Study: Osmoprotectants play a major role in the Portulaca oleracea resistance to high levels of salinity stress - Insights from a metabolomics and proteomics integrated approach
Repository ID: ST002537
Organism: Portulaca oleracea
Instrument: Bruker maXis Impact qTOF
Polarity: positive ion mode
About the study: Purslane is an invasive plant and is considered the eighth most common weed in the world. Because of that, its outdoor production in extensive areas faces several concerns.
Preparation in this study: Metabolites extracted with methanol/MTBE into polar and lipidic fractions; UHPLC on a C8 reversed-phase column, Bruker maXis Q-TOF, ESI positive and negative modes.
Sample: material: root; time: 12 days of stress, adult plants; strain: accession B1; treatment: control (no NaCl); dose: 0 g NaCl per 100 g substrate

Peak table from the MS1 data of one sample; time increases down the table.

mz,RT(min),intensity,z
897.140,13.51,8.0e2,-
867.617,13.51,7.4e2,-
700.508,13.52,1.0e3,-
664.463,13.52,8.2e2,-
925.660,13.53,1.1e3,-
681.492,13.53,8.4e2,-
868.120,13.58,9.3e2,-
681.160,13.58,9.2e2,-
816.925,13.58,9.0e2,-
777.896,13.58,8.5e2,-
719.855,13.59,1.1e3,-
739.536,13.59,1.2e3,-
810.079,13.59,1.0e3,-
836.273,13.59,8.1e2,-
458.267,13.59,7.1e2,-
797.246,13.60,1.2e3,-
308.193,13.60,8.1e2,-
894.313,13.60,7.6e2,-
778.231,13.61,9.5e2,-
855.620,13.61,8.8e2,-
290.183,13.61,6.8e2,-
954.682,13.62,1.1e3,-
486.306,13.62,9.8e2,-
1013.223,13.62,8.0e2,-
369.352,13.63,6.9e2,-
722.513,13.64,1.0e3,-
897.142,13.64,9.6e2,-
661.813,13.65,1.1e3,-
700.840,13.66,9.3e2,-
781.057,13.66,9.0e2,-
897.693,13.67,1.1e3,1
482.404,13.67,7.7e2,-
300.894,13.68,1.1e3,-
720.188,13.68,9.8e2,-
1070.761,13.68,8.5e2,-
397.270,13.68,6.8e2,-
299.258,13.69,7.5e2,-
359.314,13.69,6.8e2,-
664.464,13.70,1.2e3,-
686.590,13.71,7.5e2,-
